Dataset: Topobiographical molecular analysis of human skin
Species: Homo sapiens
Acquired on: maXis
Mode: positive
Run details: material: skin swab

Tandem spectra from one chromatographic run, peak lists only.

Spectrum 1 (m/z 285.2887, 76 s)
# Peak m/z	norm. int.
103.077	704
117.092	718
123.118	549
125.095	859
135.119	661
139.112	704
145.123	690
149.132	746
153.125	718
159.136	999
182.160	563
187.168	774
201.186	746
229.217	577

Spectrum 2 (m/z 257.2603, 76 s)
# Peak m/z	norm. int.
101.061	324
103.075	999
117.091	558
123.118	414
125.097	315
129.090	315
135.116	459
145.125	414
159.137	342
163.144	468
173.153	423
187.169	702
201.186	369
239.153	297

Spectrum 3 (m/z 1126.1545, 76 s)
# Peak m/z	norm. int.
118.067	83
132.083	94
146.061	173
147.060	90
159.086	142
188.070	818
205.097	999
206.098	177
550.870	87
677.976	122
922.007	460
923.025	145
924.015	87
944.015	138

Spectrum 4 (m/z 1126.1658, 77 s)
# Peak m/z	norm. int.
118.067	153
144.080	138
146.061	116
188.070	999
189.074	86
205.097	809
206.097	164
363.966	86
413.941	86
561.928	82
790.014	127
922.014	682
923.007	235
924.001	112

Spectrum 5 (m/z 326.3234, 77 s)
# Peak m/z	norm. int.
109.100	59
111.117	59
123.116	99
149.133	58
151.147	61
169.197	50
195.174	48
267.269	131
268.273	62
285.277	999
286.281	245
287.280	64
303.288	325
304.292	80

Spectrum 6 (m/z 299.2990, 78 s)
# Peak m/z	norm. int.
95.084	73
109.101	83
123.116	36
124.122	34
143.102	33
165.163	32
237.221	40
239.236	132
240.239	72
257.247	999
258.249	179
275.257	286
276.262	62
283.170	35

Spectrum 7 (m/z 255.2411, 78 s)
# Peak m/z	norm. int.
95.086	733
103.074	999
111.082	416
117.091	999
121.105	483
125.093	549
125.133	699
145.128	450
163.074	500
177.162	500
191.183	416
213.921	400
219.208	516
237.224	866

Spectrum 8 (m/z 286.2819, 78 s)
# Peak m/z	norm. int.
103.073	672
107.087	967
111.080	672
125.095	655
135.116	688
145.121	901
153.126	541
163.149	426
177.166	508
187.168	508
215.197	524
229.216	524
247.244	623
286.281	999

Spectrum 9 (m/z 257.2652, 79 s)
# Peak m/z	norm. int.
101.060	329
103.075	519
117.090	544
135.116	759
139.114	619
145.123	898
149.133	443
153.128	607
163.148	417
173.148	468
179.183	329
187.167	999
215.199	822
237.220	734

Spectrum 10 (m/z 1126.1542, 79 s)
# Peak m/z	norm. int.
116.049	59
145.080	74
146.060	167
170.059	72
188.071	927
189.075	92
190.077	113
205.096	999
206.104	151
789.975	72
797.008	59
922.009	601
923.006	185
923.071	62

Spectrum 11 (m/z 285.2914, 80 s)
# Peak m/z	norm. int.
97.100	349
103.074	737
109.100	427
111.080	310
117.091	999
139.108	436
145.124	281
159.138	301
173.154	767
191.179	359
201.184	262
215.198	349
247.244	436
265.252	349

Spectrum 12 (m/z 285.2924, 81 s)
# Peak m/z	norm. int.
103.075	999
111.115	452
121.100	411
125.094	972
135.115	575
136.118	534
145.123	493
153.126	671
173.156	452
174.160	602
191.179	493
215.199	629
219.208	534
266.256	452

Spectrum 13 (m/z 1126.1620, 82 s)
# Peak m/z	norm. int.
119.073	69
146.061	243
159.090	159
170.057	92
188.070	999
189.073	190
190.074	58
205.096	822
206.102	87
291.944	63
662.060	61
789.982	116
922.007	378
923.010	82

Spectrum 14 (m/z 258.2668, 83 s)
# Peak m/z	norm. int.
97.102	466
101.058	428
103.076	999
109.100	552
117.091	885
121.100	571
131.108	523
139.110	352
149.130	409
167.140	362
187.173	323
195.176	447
201.186	438
205.183	352

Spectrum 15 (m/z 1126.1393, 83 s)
# Peak m/z	norm. int.
118.064	86
146.061	213
188.069	999
189.071	73
203.144	59
205.097	704
206.045	51
206.102	95
321.925	51
789.985	57
852.469	59
922.007	227
923.010	180
923.991	53

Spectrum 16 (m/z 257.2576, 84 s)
# Peak m/z	norm. int.
95.085	489
101.060	783
103.077	744
109.100	470
111.080	940
111.114	568
117.091	901
121.102	666
125.099	999
131.108	803
139.112	548
153.125	568
187.167	529
220.216	960

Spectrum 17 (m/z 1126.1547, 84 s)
# Peak m/z	norm. int.
117.021	58
146.060	180
188.070	695
189.073	155
190.080	69
205.097	999
206.101	122
249.073	75
586.523	61
789.982	130
804.513	58
922.009	639
923.003	152
924.011	66

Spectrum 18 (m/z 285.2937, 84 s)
# Peak m/z	norm. int.
103.076	671
111.115	749
117.090	999
118.054	577
135.118	562
139.109	531
145.122	500
172.002	453
173.152	983
177.163	437
191.177	469
209.193	515
229.217	921
243.230	656

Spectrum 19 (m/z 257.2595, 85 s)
# Peak m/z	norm. int.
97.102	299
103.075	999
109.102	286
111.079	353
117.090	374
125.095	326
131.105	843
137.134	394
145.124	401
149.131	442
159.137	490
167.142	319
187.168	788
215.199	340

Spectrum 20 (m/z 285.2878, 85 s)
# Peak m/z	norm. int.
103.073	999
123.116	513
125.094	445
139.114	391
145.116	486
163.148	432
168.928	351
187.172	365
191.174	581
202.991	351
215.198	378
229.213	459
241.210	378
265.251	621

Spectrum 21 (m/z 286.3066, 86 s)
# Peak m/z	norm. int.
102.063	378
103.076	636
107.084	651
121.100	530
125.097	999
131.108	832
149.134	454
159.138	515
163.150	621
187.168	605
195.176	621
215.202	530
235.129	378
265.250	394

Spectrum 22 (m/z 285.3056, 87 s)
# Peak m/z	norm. int.
103.075	790
115.076	570
117.093	999
121.101	894
125.096	535
135.115	627
149.134	709
153.126	476
159.138	685
187.168	837
201.185	964
229.215	790
243.229	685
267.264	593

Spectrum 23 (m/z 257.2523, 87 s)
# Peak m/z	norm. int.
97.102	428
101.058	306
103.074	775
109.099	336
117.091	357
133.055	255
135.117	459
145.126	275
149.133	387
159.137	530
173.154	367
187.169	999
201.189	397
238.221	387

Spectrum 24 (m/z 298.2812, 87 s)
# Peak m/z	norm. int.
117.091	59
123.116	49
125.135	45
145.123	40
149.118	43
151.147	62
173.155	43
174.987	45
177.089	65
239.236	127
257.246	999
258.249	210
275.256	247
276.258	74

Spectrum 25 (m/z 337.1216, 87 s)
# Peak m/z	norm. int.
119.084	594
123.044	783
137.055	594
177.087	540
203.065	513
254.122	702
257.247	621
263.077	513
331.237	675
335.125	999
335.221	540

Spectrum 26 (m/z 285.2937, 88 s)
# Peak m/z	norm. int.
95.086	524
103.075	582
109.103	475
111.115	737
117.090	999
125.097	514
131.105	611
135.115	650
173.153	504
177.165	466
187.168	795
201.184	640
243.230	495
247.245	572

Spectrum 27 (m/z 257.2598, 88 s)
# Peak m/z	norm. int.
97.068	396
103.075	856
111.079	999
117.089	571
121.102	603
123.114	444
127.081	444
139.109	888
145.121	571
159.139	666
181.161	492
187.168	761
191.167	412
237.222	539

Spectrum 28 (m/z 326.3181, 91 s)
# Peak m/z	norm. int.
95.086	34
97.101	41
109.100	60
111.081	32
135.119	48
137.130	37
215.192	37
265.253	34
267.266	133
268.268	33
285.278	999
286.282	206
303.289	186
304.297	42

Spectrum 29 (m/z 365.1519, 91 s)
# Peak m/z	norm. int.
136.992	550
163.086	550
163.129	525
167.083	550
187.131	600
187.997	574
188.070	525
209.161	574
229.059	699
243.128	600
267.279	525
285.277	999
293.686	574
363.246	550

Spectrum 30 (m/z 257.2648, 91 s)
# Peak m/z	norm. int.
101.060	327
103.074	999
111.117	352
117.089	532
125.098	336
125.130	458
131.107	344
139.109	336
149.131	303
159.138	409
163.074	401
163.148	295
177.164	458
201.187	336

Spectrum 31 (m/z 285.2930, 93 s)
# Peak m/z	norm. int.
95.086	388
103.075	361
111.116	435
117.089	351
125.097	833
131.107	675
135.116	342
139.112	296
153.127	518
187.170	999
201.183	370
215.198	416
229.215	278
243.230	435

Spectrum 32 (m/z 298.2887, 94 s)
# Peak m/z	norm. int.
104.077	36
105.032	34
109.102	75
137.130	44
151.149	34
173.152	49
181.159	39
187.166	70
195.082	42
239.236	144
257.247	999
258.251	370
259.253	50
275.258	257

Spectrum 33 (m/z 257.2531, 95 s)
# Peak m/z	norm. int.
97.063	412
97.101	280
103.076	999
115.072	315
123.114	351
125.093	360
131.107	570
135.121	386
145.125	298
159.135	526
167.142	315
181.160	438
187.168	298
219.208	324

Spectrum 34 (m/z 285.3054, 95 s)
# Peak m/z	norm. int.
95.083	564
117.091	692
139.111	551
145.124	500
149.133	500
153.127	525
163.147	474
177.168	577
187.167	525
201.187	577
215.201	538
247.242	999
265.252	487
283.262	474

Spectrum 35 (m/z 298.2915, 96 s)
# Peak m/z	norm. int.
97.102	49
109.100	49
116.075	47
127.151	47
137.135	57
149.132	49
167.145	49
201.182	75
239.237	138
240.245	61
257.247	999
258.250	244
275.257	319
276.260	128

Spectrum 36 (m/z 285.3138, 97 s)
# Peak m/z	norm. int.
103.076	999
109.103	346
117.092	269
123.117	269
131.110	415
139.111	323
143.110	300
149.134	323
153.126	430
163.149	399
177.160	377
201.184	423
205.184	284
215.202	338

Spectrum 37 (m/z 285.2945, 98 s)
# Peak m/z	norm. int.
103.075	906
109.100	420
111.115	411
115.078	392
117.092	392
125.096	495
135.117	533
139.111	999
145.123	542
149.132	663
163.147	420
187.168	738
195.177	570
247.239	551

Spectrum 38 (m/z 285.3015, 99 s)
# Peak m/z	norm. int.
95.085	529
103.074	846
109.101	611
111.078	423
111.118	576
117.091	999
125.095	717
131.107	493
139.112	681
145.121	611
150.136	446
173.154	564
209.184	446
215.203	482

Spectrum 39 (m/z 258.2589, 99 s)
# Peak m/z	norm. int.
97.102	548
101.095	524
103.075	695
115.074	451
117.088	999
121.099	950
123.119	487
132.110	414
139.111	561
149.128	487
159.137	548
187.168	439
201.185	670
239.151	500

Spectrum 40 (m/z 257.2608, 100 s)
# Peak m/z	norm. int.
97.103	492
103.076	999
117.091	420
121.105	311
125.132	290
135.115	449
139.112	659
145.122	492
159.140	282
167.141	434
187.168	391
201.183	594
215.199	543
239.147	297

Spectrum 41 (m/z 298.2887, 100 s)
# Peak m/z	norm. int.
95.085	56
109.101	99
117.093	56
123.116	41
125.096	49
159.135	47
173.152	46
205.178	46
239.236	200
240.239	51
241.241	38
257.248	999
258.250	251
275.259	203

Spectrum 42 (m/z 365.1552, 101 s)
# Peak m/z	norm. int.
149.097	628
197.131	714
240.051	542
243.113	571
264.071	542
285.275	999
291.194	542
303.085	628
305.079	742
310.079	542
363.261	656

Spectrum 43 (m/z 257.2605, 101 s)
# Peak m/z	norm. int.
95.084	506
103.075	999
107.085	534
117.091	876
125.095	424
131.107	438
145.123	575
163.073	493
163.145	465
173.153	794
187.173	465
215.198	520
231.933	739
239.158	534

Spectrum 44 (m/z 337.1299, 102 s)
# Peak m/z	norm. int.
95.082	758
144.114	792
171.140	758
211.104	689
235.092	723
239.223	758
257.250	999
299.190	689
299.291	723
335.135	827

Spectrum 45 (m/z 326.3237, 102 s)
# Peak m/z	norm. int.
99.082	35
103.075	46
109.104	40
111.114	35
123.117	45
125.132	53
213.186	55
219.211	44
265.261	39
267.268	144
285.279	999
286.281	164
303.289	211
304.292	77

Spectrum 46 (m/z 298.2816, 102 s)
# Peak m/z	norm. int.
103.075	104
109.101	47
117.093	31
123.119	61
221.227	37
239.236	146
240.240	45
257.248	999
258.251	131
275.256	185
276.262	45

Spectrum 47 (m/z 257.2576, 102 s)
# Peak m/z	norm. int.
93.069	420
97.062	488
103.075	988
111.081	522
117.092	988
125.095	579
135.118	431
145.120	897
153.129	692
173.154	659
177.163	919
181.158	431
215.196	443
219.211	999

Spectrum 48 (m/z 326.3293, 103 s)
# Peak m/z	norm. int.
95.088	38
109.105	57
111.119	77
137.133	154
173.148	42
201.181	60
229.216	55
267.272	197
285.278	999
286.282	164
287.286	62
303.289	249
304.294	74
324.194	42

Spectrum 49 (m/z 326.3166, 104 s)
# Peak m/z	norm. int.
95.085	73
109.101	65
123.117	70
137.129	50
151.151	58
220.924	42
229.219	47
267.268	185
268.269	55
285.278	999
286.280	314
287.284	67
303.289	212
304.291	77

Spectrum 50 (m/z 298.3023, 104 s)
# Peak m/z	norm. int.
103.075	94
109.100	84
117.091	79
123.115	61
139.111	86
139.151	52
187.169	59
221.232	77
239.238	165
240.240	96
257.247	999
258.252	215
267.890	50
275.259	272

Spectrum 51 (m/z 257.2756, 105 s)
# Peak m/z	norm. int.
103.075	999
117.089	990
123.116	370
125.094	448
131.106	353
135.114	491
139.111	500
153.128	370
159.139	413
163.147	353
167.144	431
173.151	370
237.221	663
239.147	586

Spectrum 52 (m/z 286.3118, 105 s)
# Peak m/z	norm. int.
103.075	671
107.087	531
117.089	531
123.125	390
159.140	515
163.147	437
171.140	531
173.154	999
178.147	375
191.176	874
219.193	484
229.219	687
240.100	422
265.255	515

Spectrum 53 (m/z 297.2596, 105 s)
# Peak m/z	norm. int.
103.076	75
109.100	74
112.085	43
123.116	63
125.132	39
139.146	47
149.114	41
151.151	43
173.161	45
239.238	163
257.248	999
258.250	178
275.257	160
283.175	56

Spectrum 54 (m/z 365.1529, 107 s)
# Peak m/z	norm. int.
190.096	814
227.090	703
236.170	963
244.106	999
267.273	666
285.283	481
363.185	777

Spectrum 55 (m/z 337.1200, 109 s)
# Peak m/z	norm. int.
105.032	306
137.059	387
159.988	306
166.049	322
201.998	322
218.117	355
240.112	306
245.948	338
257.251	451
259.071	355
277.086	403
335.123	999
335.173	322
335.208	451

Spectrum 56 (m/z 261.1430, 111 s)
# Peak m/z	norm. int.
105.047	741
115.055	999
120.079	709
146.097	677
148.995	612
151.082	644
172.096	870
188.077	741
193.065	838
200.203	709
219.063	677
222.155	741
237.960	741
259.119	644

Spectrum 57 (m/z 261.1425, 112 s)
# Peak m/z	norm. int.
97.101	655
137.910	718
153.048	624
156.084	999
159.139	624
161.129	718
188.069	624
194.937	781
199.090	624
209.115	655
213.163	593
225.122	593
233.048	593
259.147	531

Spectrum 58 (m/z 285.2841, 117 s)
# Peak m/z	norm. int.
103.075	880
111.078	829
125.095	914
129.093	558
131.106	576
139.111	728
143.104	525
149.133	914
167.148	711
173.154	626
187.170	999
215.198	745
229.227	643
243.235	593

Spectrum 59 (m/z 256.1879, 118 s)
# Peak m/z	norm. int.
103.076	418
117.058	164
117.091	423
131.106	271
133.087	751
145.118	175
153.127	192
159.136	203
173.152	395
187.165	226
195.121	209
219.209	186
239.149	999
240.153	237

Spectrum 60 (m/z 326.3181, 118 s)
# Peak m/z	norm. int.
97.100	84
111.117	51
117.091	54
123.117	64
125.133	49
137.132	47
187.171	58
243.229	63
249.255	46
267.267	202
268.273	55
285.278	999
286.282	259
303.286	168

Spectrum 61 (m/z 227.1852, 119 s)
# Peak m/z	norm. int.
100.113	999
133.083	263
139.036	239
141.090	156
145.104	168
163.942	138
175.111	156
180.060	191
191.178	138
193.118	138
209.084	174
209.163	610
210.167	185
225.110	257

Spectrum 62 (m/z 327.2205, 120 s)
# Peak m/z	norm. int.
109.102	182
111.115	57
143.111	62
146.066	54
153.126	62
177.120	62
188.174	54
267.267	272
268.272	109
285.278	999
286.283	206
287.287	71
295.689	66
303.291	251

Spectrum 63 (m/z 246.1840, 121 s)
# Peak m/z	norm. int.
114.089	304
121.102	304
123.114	304
129.941	289
153.090	318
155.077	289
157.049	391
178.989	362
187.097	999
188.070	318
198.137	304
221.072	362
228.167	318
244.127	405

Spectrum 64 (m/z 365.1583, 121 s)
# Peak m/z	norm. int.
166.083	612
183.079	838
189.040	644
199.045	676
248.061	612
285.273	870
287.117	612
303.148	999
317.216	709
321.109	612
323.228	676
323.990	612
363.131	709
363.235	806

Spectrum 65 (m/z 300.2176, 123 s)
# Peak m/z	norm. int.
122.101	73
123.118	101
133.084	189
153.132	106
177.089	121
239.138	86
239.235	287
257.248	999
258.249	481
275.257	352
283.179	111
285.178	98
285.276	169
289.277	81

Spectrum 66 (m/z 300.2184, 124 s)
# Peak m/z	norm. int.
131.109	97
133.084	117
137.058	85
137.131	85
153.128	83
177.112	85
239.239	256
257.248	999
258.252	241
275.258	175
276.254	80
281.201	80
283.171	127
285.277	171

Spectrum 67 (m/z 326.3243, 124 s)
# Peak m/z	norm. int.
95.086	60
109.102	64
111.119	59
123.115	64
125.096	64
192.102	78
249.256	57
265.246	57
267.269	243
268.274	103
285.278	999
286.283	186
303.291	241
304.293	93

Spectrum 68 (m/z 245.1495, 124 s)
# Peak m/z	norm. int.
95.049	558
97.062	465
100.044	604
122.106	441
132.104	418
141.065	627
145.037	441
169.123	418
179.079	604
187.096	604
188.099	999
193.124	418
196.010	441
243.144	604

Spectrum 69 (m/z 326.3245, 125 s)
# Peak m/z	norm. int.
101.064	35
103.075	54
109.102	56
111.115	50
133.089	44
169.060	36
201.187	57
223.208	48
249.252	41
267.269	135
285.278	999
286.282	174
303.290	318
304.289	72

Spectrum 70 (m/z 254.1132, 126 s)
# Peak m/z	norm. int.
107.088	538
109.100	538
136.076	999
137.080	589
167.073	563
174.984	589
209.105	640
217.088	563
219.069	666
221.122	615
221.190	666
237.113	692
239.131	845
252.129	563

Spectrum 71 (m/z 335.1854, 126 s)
# Peak m/z	norm. int.
107.072	567
116.066	999
137.060	540
139.150	702
149.062	810
158.085	675
177.084	675
188.064	486
250.150	567
264.074	567
297.970	621
316.175	567
317.159	513
317.223	513

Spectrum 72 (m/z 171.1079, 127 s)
# Peak m/z	norm. int.
100.074	421
109.065	526
110.034	403
112.956	421
117.073	421
122.009	526
123.078	456
124.970	456
130.008	403
130.967	421
141.056	999
156.106	438
168.072	561
169.047	403

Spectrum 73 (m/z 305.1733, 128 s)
# Peak m/z	norm. int.
103.053	360
107.090	409
109.035	426
115.077	475
117.058	458
120.080	393
122.038	393
139.057	393
245.137	426
264.174	393
267.162	377
285.278	999
289.151	360
303.286	491

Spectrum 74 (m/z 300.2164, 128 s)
# Peak m/z	norm. int.
122.044	95
133.085	225
137.061	150
170.929	99
177.112	130
195.124	92
219.128	95
239.241	130
257.249	999
258.252	361
275.258	382
276.262	164
283.175	361
284.173	140

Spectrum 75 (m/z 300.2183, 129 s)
# Peak m/z	norm. int.
95.084	198
111.081	88
133.087	367
137.133	117
177.111	389
195.122	91
239.239	120
257.248	999
258.252	253
259.252	123
275.256	318
283.176	525
284.178	101
285.281	120

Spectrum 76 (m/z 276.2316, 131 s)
# Peak m/z	norm. int.
101.027	382
120.084	353
131.059	338
131.106	397
158.117	558
162.038	382
198.129	353
233.067	632
235.102	588
241.110	558
241.142	367
257.246	999
259.253	367
260.223	397

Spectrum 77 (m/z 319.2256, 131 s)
# Peak m/z	norm. int.
105.037	254
119.086	207
128.058	198
129.101	245
145.054	226
159.111	217
171.099	999
172.104	405
185.056	198
201.117	207
226.054	198
257.011	217
263.098	254
274.114	245

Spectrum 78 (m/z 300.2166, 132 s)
# Peak m/z	norm. int.
94.040	73
95.087	145
109.099	83
117.091	75
133.087	184
135.123	75
137.058	207
177.112	111
239.237	166
240.236	88
257.246	999
258.253	297
275.259	277
283.174	340

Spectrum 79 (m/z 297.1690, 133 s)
# Peak m/z	norm. int.
111.120	71
133.086	87
145.126	68
167.073	71
177.106	103
239.238	155
250.119	82
257.247	999
258.251	239
259.253	121
275.257	229
276.258	160
281.191	110
297.170	97

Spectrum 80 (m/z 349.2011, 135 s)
# Peak m/z	norm. int.
110.034	83
111.046	73
123.081	79
125.057	321
153.057	122
154.058	202
172.064	93
185.081	999
186.082	185
243.054	89
293.100	76
295.184	79
311.112	76
347.142	79

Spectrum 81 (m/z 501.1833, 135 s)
# Peak m/z	norm. int.
129.100	999
146.066	766
152.069	699
189.099	666
265.089	666
280.116	666
282.099	666
285.133	500
355.029	666
443.200	899
452.101	633
461.898	966
478.947	733
498.128	699

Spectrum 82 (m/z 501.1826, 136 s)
# Peak m/z	norm. int.
94.053	583
157.049	583
181.048	610
197.122	527
217.120	694
257.116	527
269.099	555
283.148	999
310.184	583
348.117	638
354.044	555
406.127	610
411.086	555
499.180	583

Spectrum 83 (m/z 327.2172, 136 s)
# Peak m/z	norm. int.
109.103	96
111.083	89
111.117	139
131.102	89
133.085	382
165.092	104
215.202	89
247.053	104
267.271	166
285.279	999
286.283	363
303.288	189
310.177	135
325.163	100

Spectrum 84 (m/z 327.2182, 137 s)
# Peak m/z	norm. int.
97.099	54
109.099	113
123.119	59
133.086	138
137.132	73
183.208	63
239.149	73
249.257	65
267.270	132
285.278	999
286.282	280
303.287	190
304.290	88
325.174	105

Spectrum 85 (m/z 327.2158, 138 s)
# Peak m/z	norm. int.
117.090	54
133.085	106
139.108	54
149.027	69
177.110	52
187.168	55
267.266	164
268.270	80
285.279	999
286.284	156
287.286	54
303.291	191
304.292	77
325.157	58

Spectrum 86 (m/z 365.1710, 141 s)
# Peak m/z	norm. int.
142.076	399
166.059	399
178.035	436
197.058	381
198.070	381
223.027	436
243.099	472
251.085	454
253.121	399
292.042	418
322.203	744
348.180	399
362.239	999
363.161	999

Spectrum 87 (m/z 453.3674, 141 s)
# Peak m/z	norm. int.
100.036	588
100.112	588
120.080	793
236.142	676
247.084	676
281.108	646
355.178	705
391.189	999
403.107	646
407.153	705
414.273	705
449.931	676
451.134	676
451.212	676

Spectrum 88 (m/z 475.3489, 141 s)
# Peak m/z	norm. int.
114.072	363
115.098	260
122.073	272
130.068	324
198.084	311
247.188	311
251.132	363
265.073	272
265.152	285
288.103	311
296.100	272
327.233	350
393.209	415
459.275	999

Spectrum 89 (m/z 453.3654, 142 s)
# Peak m/z	norm. int.
96.083	319
97.030	333
101.115	305
182.153	638
203.096	319
223.147	472
268.164	319
290.082	305
330.008	305
391.198	514
412.260	347
435.332	999
436.333	375
445.875	333

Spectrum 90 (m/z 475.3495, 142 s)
# Peak m/z	norm. int.
97.027	512
167.119	561
185.097	536
201.115	536
231.053	536
235.104	829
248.142	561
251.132	804
271.184	609
334.157	585
393.210	804
400.139	658
429.096	536
459.286	999

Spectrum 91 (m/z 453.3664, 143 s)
# Peak m/z	norm. int.
114.091	755
137.078	536
148.983	512
159.114	561
182.151	463
213.125	487
226.186	463
226.213	561
265.111	561
377.212	512
409.179	804
427.874	561
435.329	878
451.205	999
